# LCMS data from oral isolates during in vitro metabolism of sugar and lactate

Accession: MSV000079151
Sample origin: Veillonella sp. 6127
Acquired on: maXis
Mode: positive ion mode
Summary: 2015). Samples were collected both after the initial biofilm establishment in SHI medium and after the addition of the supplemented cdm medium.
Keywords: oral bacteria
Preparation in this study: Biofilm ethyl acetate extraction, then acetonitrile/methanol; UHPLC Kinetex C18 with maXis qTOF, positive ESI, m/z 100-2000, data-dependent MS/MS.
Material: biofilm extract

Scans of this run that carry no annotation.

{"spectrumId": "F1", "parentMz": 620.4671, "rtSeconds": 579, "mzs": [191.9549, 208.9657, 269.9349, 311.9453, 331.9533, 333.9503, 334.9344, 351.9595, 373.9622, 391.9733, 393.9699, 411.9801, 413.9781, 415.9739, 416.9595, 455.9868, 475.9932, 477.9894, 540.0043, 541.0118, 558.0143, 559.0084], "intensities": [9, 9, 12, 14, 27, 9, 9, 18, 14, 12, 32, 12, 22, 22, 13, 18, 37, 33, 100, 16, 22, 10]}

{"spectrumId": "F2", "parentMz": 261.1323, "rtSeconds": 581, "mzs": [151.0317, 174.9893, 190.9188, 203.1324, 222.1873, 223.0960, 235.0775, 257.8960, 259.0959, 261.1306], "intensities": [7, 8, 8, 8, 8, 6, 6, 11, 5, 100]}

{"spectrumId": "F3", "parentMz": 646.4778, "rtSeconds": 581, "mzs": [109.1088, 121.0958, 133.1028, 177.1573, 225.8361, 271.2316, 325.2562, 325.2921, 363.0366, 365.1372, 390.9541, 393.9228, 396.8908, 408.9347, 424.8793, 534.8699, 560.8941, 561.1486, 579.9633, 609.6265, 643.4730, 644.0141], "intensities": [6, 5, 9, 5, 6, 7, 6, 5, 6, 5, 6, 6, 6, 8, 9, 7, 6, 8, 8, 6, 13, 100]}

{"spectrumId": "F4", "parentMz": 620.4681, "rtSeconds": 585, "mzs": [186.9640, 274.9326, 289.9442, 291.9377, 331.9530, 333.9464, 349.9618, 351.9596, 353.9532, 373.9648, 391.9753, 393.9694, 395.9646, 413.9739, 415.9708, 455.9878, 457.9840, 475.9942, 477.9894, 540.0057, 558.0173, 559.0225], "intensities": [17, 14, 15, 13, 25, 13, 16, 14, 15, 12, 12, 41, 14, 38, 13, 39, 31, 39, 58, 100, 56, 12]}

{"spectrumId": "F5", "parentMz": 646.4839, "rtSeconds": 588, "mzs": [128.9523, 210.9852, 215.2006, 241.0035, 252.2732, 271.2274, 278.2844, 355.8376, 392.1670, 392.8176, 448.3012, 448.8155, 464.9671, 513.0457, 517.9075, 532.8328, 575.4429, 577.8898, 607.0347, 607.3878, 626.4179, 644.0095], "intensities": [6, 6, 5, 6, 7, 15, 8, 6, 5, 6, 6, 5, 6, 6, 6, 6, 7, 7, 6, 6, 5, 100]}

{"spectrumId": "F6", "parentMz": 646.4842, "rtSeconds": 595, "mzs": [135.0130, 236.9823, 247.2378, 264.2564, 271.2286, 272.2289, 293.8849, 294.2809, 326.2748, 345.8623, 368.9684, 404.9040, 426.9682, 463.3548, 465.0356, 506.4692, 509.9220, 524.3998, 549.4944, 594.8527, 615.3841, 644.0090], "intensities": [8, 8, 8, 8, 16, 11, 10, 10, 9, 11, 8, 9, 9, 9, 9, 9, 8, 9, 8, 10, 9, 100]}

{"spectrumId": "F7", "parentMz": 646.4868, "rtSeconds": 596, "mzs": [122.1097, 145.0605, 243.9444, 264.9557, 308.9099, 326.1685, 368.8613, 376.2674, 384.3321, 441.8857, 473.1001, 475.7834, 492.8904, 535.3071, 548.1796, 550.5027, 571.2826, 590.1537, 622.0174, 643.1195, 643.4425, 644.0117], "intensities": [7, 7, 5, 5, 5, 8, 6, 5, 5, 5, 6, 5, 5, 6, 6, 5, 6, 7, 6, 7, 5, 100]}

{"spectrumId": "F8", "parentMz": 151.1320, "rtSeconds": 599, "mzs": [91.0532, 92.0625, 120.0801, 121.0834, 123.0965, 134.0958, 134.8372, 135.1048, 136.1072, 137.1097, 151.1304], "intensities": [2, 1, 8, 1, 1, 24, 1, 100, 11, 2, 16]}

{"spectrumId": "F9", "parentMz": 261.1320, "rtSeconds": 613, "mzs": [136.9323, 172.1184, 174.8946, 189.8753, 192.1114, 208.1418, 214.0112, 217.1641, 218.0331, 218.9362, 220.9639, 222.1874, 223.1793, 228.9874, 258.9935, 259.0905, 259.2780, 261.1290], "intensities": [15, 10, 6, 8, 8, 14, 8, 13, 14, 7, 5, 16, 8, 16, 8, 14, 11, 100]}

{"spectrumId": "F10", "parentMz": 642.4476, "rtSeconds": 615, "mzs": [93.0697, 233.9408, 265.2539, 271.2187, 306.9473, 325.2527, 328.9384, 362.9229, 376.2637, 391.2061, 401.9262, 482.7065, 491.0411, 505.4746, 512.1357, 525.6677, 567.8915, 584.8527, 599.4098, 606.1477, 639.3882, 642.4460], "intensities": [37, 27, 25, 28, 25, 28, 37, 31, 32, 36, 27, 29, 35, 39, 35, 39, 25, 28, 30, 30, 28, 100]}

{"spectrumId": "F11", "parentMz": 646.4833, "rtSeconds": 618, "mzs": [135.0051, 149.1301, 231.2063, 271.2220, 272.2257, 291.2649, 325.2721, 326.2765, 327.2766, 350.2512, 376.2620, 406.0183, 451.2898, 505.4570, 506.4734, 507.4805, 535.4916, 540.8193, 578.3350, 631.6442, 644.0081, 646.4777], "intensities": [10, 13, 11, 9, 12, 11, 18, 11, 10, 11, 14, 10, 10, 14, 9, 9, 9, 8, 11, 10, 100, 18]}

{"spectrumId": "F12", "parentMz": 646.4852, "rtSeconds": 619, "mzs": [111.1137, 135.0029, 208.9724, 270.9761, 272.2290, 278.2878, 282.2827, 325.2733, 326.2818, 358.8587, 376.2558, 378.2545, 395.0653, 503.1857, 503.9225, 505.4559, 506.4391, 506.4731, 622.0426, 629.0210, 644.0115, 646.4807], "intensities": [7, 7, 6, 7, 6, 11, 6, 12, 7, 6, 6, 6, 6, 7, 6, 14, 6, 8, 6, 7, 100, 11]}

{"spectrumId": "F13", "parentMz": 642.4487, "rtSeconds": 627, "mzs": [97.1022, 120.9667, 121.1002, 144.0700, 155.0101, 161.9648, 271.2277, 298.9460, 318.2490, 361.0526, 369.2937, 378.8625, 396.7127, 429.8701, 505.4651, 581.4695, 596.7817, 596.9422, 600.4141, 600.9800, 628.4373, 642.4443], "intensities": [60, 56, 56, 62, 48, 50, 73, 56, 60, 46, 40, 43, 43, 46, 59, 41, 53, 42, 47, 43, 45, 100]}

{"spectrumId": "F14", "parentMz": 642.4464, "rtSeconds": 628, "mzs": [135.0039, 210.9594, 220.9285, 271.2255, 313.2063, 322.2111, 325.2780, 335.1615, 337.2744, 398.8918, 399.8344, 414.7629, 420.9016, 440.7823, 465.3666, 508.8849, 518.1299, 543.8274, 578.2012, 594.2758, 603.7201, 642.4461], "intensities": [76, 50, 70, 77, 49, 53, 51, 53, 74, 50, 62, 58, 50, 46, 52, 47, 48, 54, 53, 57, 51, 100]}

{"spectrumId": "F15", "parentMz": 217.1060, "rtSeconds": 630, "mzs": [163.9922, 194.0084, 194.0417, 217.1052], "intensities": [12, 8, 11, 100]}

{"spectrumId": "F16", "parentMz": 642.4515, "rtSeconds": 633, "mzs": [149.1301, 168.9376, 265.2476, 271.2319, 323.9263, 325.2745, 337.1028, 343.8744, 345.0527, 376.2601, 380.8991, 392.2659, 452.0387, 464.8646, 483.1529, 505.4429, 559.8204, 560.0418, 602.0295, 602.9919, 628.2081, 639.5469], "intensities": [73, 65, 92, 82, 68, 85, 74, 91, 68, 74, 100, 82, 67, 70, 76, 70, 91, 70, 73, 67, 71, 71]}

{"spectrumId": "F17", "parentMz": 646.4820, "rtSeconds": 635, "mzs": [158.9648, 237.2247, 240.2350, 244.9839, 264.2751, 271.2326, 294.9029, 322.2325, 325.2684, 327.2660, 330.9848, 394.2313, 448.2975, 458.1693, 478.8667, 486.0488, 490.8562, 505.4630, 550.4845, 594.3002, 630.6165, 644.0121], "intensities": [9, 8, 8, 7, 10, 26, 8, 9, 15, 9, 9, 7, 8, 9, 9, 9, 8, 10, 8, 9, 9, 100]}

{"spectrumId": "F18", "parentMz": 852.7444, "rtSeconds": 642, "mzs": [272.9355, 322.2713, 323.2691, 324.2724, 327.2227, 361.0488, 362.8510, 362.9306, 447.8803, 462.9055, 508.8849, 553.2942, 553.4571, 554.4630, 554.5635, 555.4473, 555.4808, 671.6215, 761.3110, 785.4241, 790.5974, 818.2034], "intensities": [8, 100, 11, 6, 13, 7, 6, 6, 7, 7, 7, 7, 49, 22, 6, 9, 7, 6, 6, 10, 6, 8]}

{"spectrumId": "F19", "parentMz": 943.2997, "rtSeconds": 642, "mzs": [222.0302, 265.2540, 271.2351, 320.9957, 322.2710, 323.2737, 324.2792, 368.9228, 418.8870, 539.8342, 560.0934, 603.5392, 644.0143, 644.2113, 645.0157, 645.4286, 645.9849, 647.0070, 744.8287, 765.6993, 883.6412, 899.8536], "intensities": [2, 2, 2, 2, 100, 25, 6, 2, 3, 3, 2, 2, 21, 2, 4, 3, 2, 3, 2, 2, 2, 2]}

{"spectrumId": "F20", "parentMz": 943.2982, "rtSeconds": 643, "mzs": [135.0028, 164.0101, 224.9191, 243.9540, 265.9514, 322.2707, 323.2754, 324.2677, 358.6855, 512.9290, 606.2314, 609.0964, 644.0107, 645.0137, 647.4528, 648.5014, 747.5145, 806.0383, 818.0840, 846.8276, 894.7388, 896.8176], "intensities": [2, 2, 2, 2, 2, 100, 31, 2, 2, 2, 2, 2, 17, 5, 2, 2, 2, 2, 2, 2, 2, 2]}

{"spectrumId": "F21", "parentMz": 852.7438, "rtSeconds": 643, "mzs": [134.9970, 265.2573, 286.9059, 316.7951, 322.2738, 323.2776, 374.8716, 384.9063, 472.8106, 528.9814, 531.2313, 552.8403, 553.4579, 554.4622, 555.4716, 605.7513, 606.5843, 662.8105, 701.2468, 739.2451, 770.2108, 776.2817], "intensities": [7, 6, 7, 6, 100, 22, 7, 6, 6, 6, 6, 6, 57, 46, 18, 7, 6, 6, 6, 7, 6, 6]}

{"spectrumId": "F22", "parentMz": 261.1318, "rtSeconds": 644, "mzs": [93.0736, 123.0794, 161.0114, 172.9812, 187.1294, 200.8988, 203.1431, 216.9649, 222.1867, 224.1259, 243.2085, 259.0833, 259.1122, 259.2787, 261.1304], "intensities": [11, 9, 9, 6, 13, 9, 9, 8, 12, 7, 9, 9, 9, 8, 100]}

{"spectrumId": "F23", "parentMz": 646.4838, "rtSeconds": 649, "mzs": [98.9841, 139.1161, 149.1326, 233.8223, 264.2654, 271.2218, 272.2324, 291.2675, 293.1658, 296.2852, 379.2811, 394.2413, 430.9644, 442.9410, 448.2812, 466.9264, 473.0876, 508.9074, 625.8458, 626.4185, 630.6346, 644.0063], "intensities": [11, 11, 10, 11, 10, 33, 13, 10, 10, 11, 12, 14, 12, 10, 10, 11, 11, 10, 10, 10, 14, 100]}

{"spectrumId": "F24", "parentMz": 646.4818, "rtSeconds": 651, "mzs": [109.1068, 123.1102, 134.9992, 240.2357, 264.2677, 271.2267, 278.2713, 322.2114, 325.2711, 327.2825, 350.2475, 359.2133, 376.2562, 378.2662, 394.2430, 496.8620, 504.8747, 504.9373, 505.4677, 644.0087, 644.7209, 646.4796], "intensities": [8, 7, 8, 7, 8, 22, 8, 11, 15, 7, 8, 7, 8, 8, 7, 7, 7, 8, 9, 100, 7, 15]}

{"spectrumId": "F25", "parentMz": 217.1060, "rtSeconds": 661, "mzs": [100.9940, 131.0764, 135.9281, 174.9973, 175.1158, 214.9148, 217.1049], "intensities": [10, 13, 8, 14, 10, 11, 100]}

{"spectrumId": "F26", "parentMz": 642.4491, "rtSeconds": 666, "mzs": [121.0981, 149.1277, 198.9740, 251.9227, 252.2672, 270.9763, 271.2263, 297.2383, 325.2731, 345.1007, 376.2640, 387.0881, 387.1977, 394.2444, 459.1965, 477.4480, 493.3462, 505.4668, 550.9422, 595.8635, 599.4540, 642.4472], "intensities": [39, 35, 41, 35, 36, 32, 78, 40, 42, 34, 33, 40, 43, 60, 34, 42, 32, 60, 36, 35, 44, 100]}

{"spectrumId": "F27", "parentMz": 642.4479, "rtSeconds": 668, "mzs": [176.9986, 195.1161, 233.2171, 265.2541, 271.2324, 297.2424, 319.1835, 322.2088, 325.2673, 350.2365, 372.2253, 376.2679, 390.8955, 424.7485, 444.8531, 485.8689, 505.4617, 513.8896, 543.9900, 556.0927, 639.4211, 640.4078], "intensities": [64, 70, 69, 61, 52, 52, 74, 48, 57, 58, 63, 51, 61, 48, 64, 49, 100, 61, 54, 56, 54, 64]}

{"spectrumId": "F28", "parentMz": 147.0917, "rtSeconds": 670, "mzs": [92.9335, 103.9514, 104.0042, 106.0048, 106.0642, 122.0218, 123.9641, 124.0151, 128.9546, 130.0077, 131.0604, 133.9607, 134.0975, 135.1045, 136.8648, 147.0908], "intensities": [15, 23, 19, 20, 30, 32, 25, 24, 30, 34, 19, 32, 53, 100, 17, 17]}

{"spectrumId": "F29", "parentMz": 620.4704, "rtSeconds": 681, "mzs": [248.9797, 254.9269, 269.9363, 271.2263, 285.9492, 289.9439, 290.9261, 329.9598, 331.9548, 350.2465, 351.9584, 373.9601, 393.9682, 413.9735, 415.9696, 455.9847, 475.9926, 477.9906, 478.9879, 540.0037, 541.0082, 558.0193], "intensities": [11, 11, 12, 16, 11, 13, 10, 14, 17, 13, 20, 10, 41, 33, 22, 17, 31, 50, 10, 100, 17, 48]}

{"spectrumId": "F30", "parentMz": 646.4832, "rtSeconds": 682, "mzs": [107.0832, 135.1198, 149.1301, 224.2331, 244.9746, 264.2662, 270.2756, 271.2211, 297.2385, 322.1970, 322.2180, 325.2759, 326.2802, 350.2550, 357.8002, 376.2635, 424.2850, 464.3497, 505.4582, 506.4611, 644.0110, 646.4788], "intensities": [12, 12, 12, 14, 12, 20, 13, 26, 38, 13, 14, 20, 15, 26, 12, 24, 15, 14, 29, 23, 100, 28]}

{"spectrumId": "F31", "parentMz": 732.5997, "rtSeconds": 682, "mzs": [136.0093, 151.1517, 184.0704, 185.0754, 185.9877, 186.0772, 226.9516, 254.0118, 328.3144, 357.8831, 372.1216, 434.9397, 461.2970, 530.5204, 589.5515, 590.5676, 591.5610, 592.5627, 621.5118, 664.4203, 703.7364, 732.6101], "intensities": [11, 11, 100, 13, 12, 14, 15, 16, 13, 13, 14, 11, 15, 11, 27, 22, 28, 20, 13, 13, 13, 43]}

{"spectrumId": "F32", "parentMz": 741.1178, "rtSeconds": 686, "mzs": [116.0516, 117.0545, 118.0470, 118.9179, 146.9821, 172.1147, 173.1163, 174.1139, 184.0710, 270.9761, 401.0223, 402.0272, 403.0196, 404.0232, 421.0353, 553.4626, 598.4309, 738.9796, 739.1152, 739.4774, 739.5499, 741.1183], "intensities": [22, 7, 8, 8, 7, 100, 8, 17, 8, 8, 42, 10, 25, 30, 9, 8, 8, 8, 51, 9, 11, 51]}

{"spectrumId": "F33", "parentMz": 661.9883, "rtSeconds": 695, "mzs": [121.1024, 123.1191, 135.0085, 137.1326, 175.0315, 225.2295, 331.8723, 337.1172, 386.9117, 387.8989, 392.7665, 400.9335, 448.9170, 463.0725, 502.4896, 521.4552, 522.4531, 607.9033, 644.0843, 645.5043, 649.6826, 659.9872], "intensities": [10, 10, 12, 11, 10, 13, 9, 10, 10, 10, 11, 9, 12, 11, 15, 9, 13, 12, 12, 12, 9, 100]}

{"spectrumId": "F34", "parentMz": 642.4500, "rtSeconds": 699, "mzs": [97.0650, 164.0101, 172.1185, 218.9952, 220.9285, 265.2573, 266.2501, 269.8799, 271.2187, 296.2989, 297.2436, 301.2560, 325.2960, 371.8069, 374.8447, 456.0206, 491.1385, 505.4607, 514.1467, 578.0387, 589.0381, 642.4493], "intensities": [46, 60, 40, 43, 43, 49, 46, 36, 43, 38, 87, 48, 40, 50, 37, 45, 45, 70, 48, 46, 40, 100]}

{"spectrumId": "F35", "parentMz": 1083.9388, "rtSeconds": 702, "mzs": [163.1472, 226.9473, 265.9677, 315.0088, 339.0422, 441.8904, 553.4551, 554.4597, 555.4636, 556.4822, 611.8649, 642.5854, 671.6371, 810.5989, 900.2719, 943.8462, 990.4410, 1003.0009, 1012.8511, 1013.7697, 1016.7500, 1056.8828], "intensities": [10, 9, 11, 10, 9, 9, 100, 41, 34, 9, 9, 13, 9, 10, 11, 9, 11, 9, 11, 11, 9, 11]}

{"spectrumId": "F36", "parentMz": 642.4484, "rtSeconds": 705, "mzs": [142.1631, 143.1543, 165.1667, 233.2110, 240.2258, 265.2509, 273.1034, 297.2418, 304.9425, 320.2689, 325.2745, 328.2425, 350.2514, 359.2097, 376.2599, 408.9432, 505.4680, 517.8810, 575.2097, 614.8371, 640.4382, 642.4469], "intensities": [81, 64, 56, 60, 54, 69, 61, 95, 66, 91, 100, 66, 75, 66, 65, 74, 60, 68, 84, 76, 58, 56]}

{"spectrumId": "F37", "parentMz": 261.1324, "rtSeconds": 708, "mzs": [171.0652, 203.1277, 203.1475, 219.1100, 222.1880, 243.1743, 261.1300], "intensities": [8, 6, 8, 7, 8, 9, 100]}

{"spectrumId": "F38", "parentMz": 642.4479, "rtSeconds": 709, "mzs": [190.0893, 262.9254, 271.2350, 294.2367, 297.2418, 306.2888, 312.2947, 315.0051, 376.2599, 418.0971, 418.9766, 433.8653, 461.3653, 473.1134, 481.4568, 492.8863, 505.4505, 512.0142, 515.7587, 599.4050, 601.4161, 639.3855], "intensities": [82, 68, 100, 66, 66, 76, 79, 81, 69, 66, 88, 66, 87, 68, 69, 71, 81, 71, 69, 78, 72, 71]}

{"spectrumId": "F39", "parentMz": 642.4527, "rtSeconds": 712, "mzs": [97.0670, 109.1007, 163.1473, 210.9682, 237.2186, 270.1547, 292.9173, 297.2403, 315.0089, 322.2017, 341.2151, 350.2478, 367.3994, 376.2641, 409.0922, 471.1117, 478.7885, 505.4501, 536.7548, 536.8931, 557.1023, 640.6801], "intensities": [44, 46, 47, 41, 57, 48, 50, 45, 51, 46, 52, 47, 60, 41, 40, 39, 41, 100, 40, 53, 48, 41]}

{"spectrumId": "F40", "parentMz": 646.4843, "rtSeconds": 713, "mzs": [98.9188, 125.0946, 149.1326, 260.2379, 264.2710, 271.2239, 272.2227, 297.2398, 319.9378, 326.2798, 328.1884, 348.2366, 382.8982, 478.7928, 505.4847, 601.4146, 602.9383, 612.6234, 623.0461, 631.5954, 644.0107, 646.4746], "intensities": [8, 8, 8, 8, 15, 26, 8, 17, 8, 10, 8, 9, 10, 10, 10, 9, 8, 8, 10, 9, 100, 8]}

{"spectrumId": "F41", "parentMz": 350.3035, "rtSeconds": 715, "mzs": [154.9359, 184.0728, 203.1420, 262.1710, 265.2574, 285.1723, 305.2381, 308.2007, 309.2217, 350.3012], "intensities": [9, 11, 8, 10, 10, 11, 8, 12, 8, 100]}

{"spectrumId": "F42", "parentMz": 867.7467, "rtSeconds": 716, "mzs": [135.0063, 184.0685, 319.9094, 337.1003, 337.2748, 338.2727, 339.2842, 341.2115, 546.7044, 553.4544, 553.7675, 554.2781, 554.4640, 556.2759, 605.5753, 622.0234, 642.7875, 647.4581, 662.6982, 773.8332, 775.5226, 798.5415], "intensities": [12, 11, 11, 19, 100, 12, 8, 10, 8, 80, 8, 9, 36, 8, 14, 8, 9, 8, 10, 9, 9, 8]}

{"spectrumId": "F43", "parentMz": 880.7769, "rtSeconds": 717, "mzs": [135.0039, 135.0247, 274.1732, 280.9002, 349.2947, 350.3023, 351.3042, 352.3055, 392.8652, 526.7866, 553.3625, 553.4587, 554.3608, 554.4116, 554.4597, 555.4660, 556.2850, 557.5033, 579.0486, 687.2304, 816.3089, 824.6660], "intensities": [3, 3, 5, 2, 3, 100, 21, 6, 2, 3, 2, 75, 3, 2, 28, 6, 2, 2, 2, 3, 3, 2]}

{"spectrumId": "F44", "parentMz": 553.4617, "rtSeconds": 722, "mzs": [133.1030, 134.9993, 154.9359, 216.9180, 220.9375, 226.9623, 263.9883, 280.9437, 298.3408, 309.9010, 350.3558, 471.3579, 514.8195, 515.4175, 522.1152, 532.1951, 536.4965, 550.6245, 551.4330, 551.5591, 551.6255, 553.4572], "intensities": [8, 6, 9, 6, 8, 6, 10, 7, 8, 7, 8, 8, 10, 6, 6, 7, 6, 15, 7, 6, 13, 100]}

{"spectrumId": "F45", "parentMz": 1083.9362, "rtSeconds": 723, "mzs": [164.0102, 194.0057, 226.9460, 270.9698, 288.9288, 299.2593, 361.9079, 395.1725, 496.8713, 517.9672, 536.7778, 553.4579, 554.4603, 555.4590, 555.5720, 556.3791, 566.8019, 683.1622, 741.8124, 777.3914, 876.5215, 1028.1794], "intensities": [9, 5, 5, 6, 5, 6, 7, 6, 5, 8, 5, 100, 41, 15, 5, 7, 5, 7, 7, 5, 6, 6]}

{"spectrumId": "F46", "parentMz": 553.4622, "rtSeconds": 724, "mzs": [226.9522, 238.8553, 260.9062, 262.2709, 280.8937, 298.2756, 342.7130, 355.2115, 365.3539, 390.1799, 426.2142, 468.8855, 513.3982, 536.4874, 550.3494, 550.5268, 550.6002, 551.4191, 551.4518, 551.5282, 551.6324, 553.4565], "intensities": [12, 4, 7, 8, 5, 4, 8, 6, 8, 6, 6, 4, 4, 6, 4, 8, 7, 5, 4, 6, 7, 100]}

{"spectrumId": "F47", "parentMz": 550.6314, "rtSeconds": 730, "mzs": [149.0961, 157.9527, 167.0725, 169.1005, 189.1384, 194.9409, 260.9735, 284.2624, 284.9574, 298.2994, 353.1026, 356.8297, 368.2389, 435.2510, 457.7688, 458.2288, 501.1611, 510.3675, 513.3617, 530.9193, 536.5008, 548.5118], "intensities": [46, 39, 60, 60, 41, 62, 66, 44, 39, 59, 49, 54, 38, 49, 42, 58, 38, 42, 57, 47, 49, 100]}

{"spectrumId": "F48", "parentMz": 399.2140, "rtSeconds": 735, "mzs": [107.9645, 135.0027, 144.1012, 163.9643, 175.0316, 184.0684, 209.9548, 224.9520, 262.9223, 276.1574, 330.1888, 331.9414, 360.9885, 367.9985, 368.4033, 369.0147, 379.2618, 379.7581, 396.3760, 397.3275, 397.3831, 399.2087], "intensities": [10, 12, 9, 8, 9, 7, 7, 7, 9, 7, 7, 9, 11, 11, 10, 9, 9, 9, 8, 9, 11, 100]}

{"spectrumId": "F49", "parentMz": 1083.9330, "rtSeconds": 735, "mzs": [271.9797, 344.9123, 420.9549, 522.6111, 552.4662, 553.4588, 554.4613, 555.4619, 556.4738, 569.4392, 604.5324, 612.7366, 616.1732, 661.8069, 716.4858, 860.3289, 877.7120, 903.6609, 926.6468, 949.8109, 964.7984, 1054.8911], "intensities": [5, 5, 6, 5, 6, 100, 48, 18, 9, 5, 5, 6, 5, 5, 6, 6, 5, 5, 5, 5, 5, 7]}

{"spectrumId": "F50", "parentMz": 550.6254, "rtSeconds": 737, "mzs": [149.0597, 150.0624, 200.9524, 226.9443, 240.1117, 288.1681, 317.1423, 335.1471, 356.9726, 371.2162, 373.3781, 412.9817, 417.1213, 453.8557, 466.8964, 479.2588, 505.8144, 532.3603, 547.4955, 548.5206, 548.9820, 550.6320], "intensities": [26, 17, 30, 25, 28, 24, 19, 27, 32, 18, 32, 22, 32, 22, 22, 17, 19, 27, 23, 86, 21, 100]}

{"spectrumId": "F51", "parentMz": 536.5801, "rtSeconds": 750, "mzs": [128.1017, 133.1075, 184.8928, 185.8900, 200.9495, 229.8677, 264.2728, 282.2777, 282.3229, 284.2906, 395.2118, 421.2691, 421.8208, 449.2502, 469.8466, 474.4304, 493.3770, 497.3723, 517.9215, 534.4918, 534.6401, 536.5761], "intensities": [14, 11, 12, 13, 12, 12, 12, 18, 13, 17, 11, 11, 12, 13, 15, 13, 13, 13, 15, 20, 13, 100]}

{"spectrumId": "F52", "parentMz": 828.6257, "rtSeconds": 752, "mzs": [139.0691, 146.9831, 173.1131, 184.0735, 226.9501, 234.0969, 235.0959, 270.9827, 284.9270, 404.9163, 432.1683, 438.8790, 619.7664, 660.2764, 690.4297, 782.5096, 807.8414, 812.0553, 825.6295, 825.6885, 826.1809, 828.6196], "intensities": [16, 19, 15, 100, 17, 16, 14, 18, 14, 17, 16, 15, 15, 14, 20, 14, 14, 14, 23, 18, 14, 25]}

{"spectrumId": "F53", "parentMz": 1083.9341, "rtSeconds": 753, "mzs": [160.1412, 216.9441, 226.9536, 270.9855, 315.0014, 466.3500, 553.4558, 554.4611, 554.5538, 554.8819, 555.3227, 555.4694, 556.4434, 556.4693, 583.3951, 604.5062, 605.8585, 747.2635, 794.4851, 943.5151, 1022.9520, 1028.7654], "intensities": [5, 5, 11, 5, 5, 5, 100, 25, 6, 6, 7, 12, 7, 7, 5, 5, 5, 6, 5, 5, 5, 6]}

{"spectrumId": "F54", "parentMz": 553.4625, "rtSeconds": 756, "mzs": [184.0737, 216.9237, 238.9196, 282.2827, 297.2450, 298.3509, 311.2440, 372.8974, 420.3301, 509.3734, 511.3929, 515.4108, 533.4902, 550.4842, 550.5374, 550.6326, 550.7130, 551.3437, 551.5040, 551.5146, 551.6291, 553.4597], "intensities": [5, 5, 5, 4, 4, 5, 5, 5, 5, 4, 4, 6, 6, 6, 7, 13, 5, 4, 10, 5, 20, 100]}

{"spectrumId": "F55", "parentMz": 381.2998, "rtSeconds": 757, "mzs": [128.1152, 158.9648, 193.0504, 214.9614, 244.9184, 247.0315, 315.0404, 339.0017, 340.0945, 341.2112, 343.3246, 347.2445, 357.1943, 378.3165, 381.2961], "intensities": [3, 5, 3, 3, 3, 3, 4, 4, 3, 2, 2, 2, 3, 3, 100]}

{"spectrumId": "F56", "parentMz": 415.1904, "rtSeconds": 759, "mzs": [116.0521, 117.0523, 118.9178, 124.9987, 150.1257, 151.1491, 152.0901, 172.1151, 173.1143, 184.0706, 200.0111, 261.2466, 295.2342, 300.1450, 301.1487, 304.1295, 350.7615, 402.2773, 412.2778, 413.2675, 413.3718, 415.1882], "intensities": [13, 5, 5, 4, 5, 4, 5, 18, 5, 6, 5, 4, 4, 11, 5, 4, 5, 4, 5, 4, 5, 100]}

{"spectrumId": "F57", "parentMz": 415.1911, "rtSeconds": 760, "mzs": [116.0540, 118.0534, 137.0813, 159.1127, 172.1154, 173.1200, 174.1123, 184.0726, 184.8791, 213.1037, 220.9283, 222.0923, 225.0502, 227.2259, 243.0858, 265.2732, 300.1423, 318.0605, 346.8290, 413.2993, 413.3670, 415.1865], "intensities": [12, 2, 3, 2, 21, 4, 4, 5, 3, 2, 2, 3, 3, 3, 3, 2, 4, 2, 2, 2, 2, 100]}

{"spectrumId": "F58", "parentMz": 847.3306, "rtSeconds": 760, "mzs": [116.0511, 128.1467, 135.0014, 156.1377, 172.1126, 184.0730, 226.9575, 314.9943, 352.1057, 395.1560, 396.1576, 454.9836, 455.1275, 456.1334, 457.1200, 458.1271, 471.0969, 472.1050, 779.5428, 780.5704, 845.7324, 847.3311], "intensities": [9, 11, 12, 15, 38, 13, 10, 9, 17, 10, 9, 9, 100, 12, 51, 14, 13, 10, 10, 14, 9, 18]}

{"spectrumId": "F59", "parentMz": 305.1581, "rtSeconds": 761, "mzs": [265.0820, 302.9990, 305.1562], "intensities": [9, 6, 100]}

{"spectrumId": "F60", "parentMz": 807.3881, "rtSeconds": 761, "mzs": [124.9965, 184.0725, 185.0737, 186.0662, 200.9437, 206.0653, 208.0012, 226.9530, 381.3035, 398.0692, 415.1824, 428.8918, 501.2631, 586.1188, 625.4917, 662.5997, 668.8953, 669.8890, 738.6058, 743.9321, 805.5331, 805.5839], "intensities": [11, 100, 23, 12, 12, 15, 12, 11, 14, 11, 46, 12, 14, 11, 11, 11, 14, 16, 12, 17, 20, 21]}

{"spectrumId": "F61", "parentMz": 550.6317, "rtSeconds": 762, "mzs": [105.0703, 109.0963, 126.9891, 136.1067, 163.1115, 197.9728, 202.9914, 234.9310, 298.3404, 299.2383, 350.7390, 415.1842, 446.9412, 493.3368, 511.3817, 522.2191, 525.3573, 527.3480, 547.1596, 547.3365, 548.5163, 550.6260], "intensities": [13, 14, 19, 13, 14, 12, 13, 11, 19, 11, 21, 13, 14, 15, 14, 14, 11, 13, 11, 13, 50, 100]}

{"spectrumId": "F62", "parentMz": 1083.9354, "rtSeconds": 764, "mzs": [128.1422, 129.9849, 146.9869, 226.9464, 270.9770, 430.9063, 431.9314, 441.2836, 463.3625, 465.3835, 480.5576, 494.5712, 500.4438, 553.4557, 554.4601, 554.7227, 555.4644, 612.6080, 633.5161, 759.4174, 902.6432, 947.5909], "intensities": [17, 12, 13, 11, 12, 19, 13, 10, 16, 11, 12, 13, 12, 100, 79, 10, 17, 10, 11, 14, 10, 13]}

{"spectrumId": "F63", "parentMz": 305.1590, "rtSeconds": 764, "mzs": [107.9789, 137.1326, 215.1774, 246.1878, 258.2159, 266.0000, 303.2315, 305.1565], "intensities": [12, 7, 6, 5, 5, 12, 17, 100]}
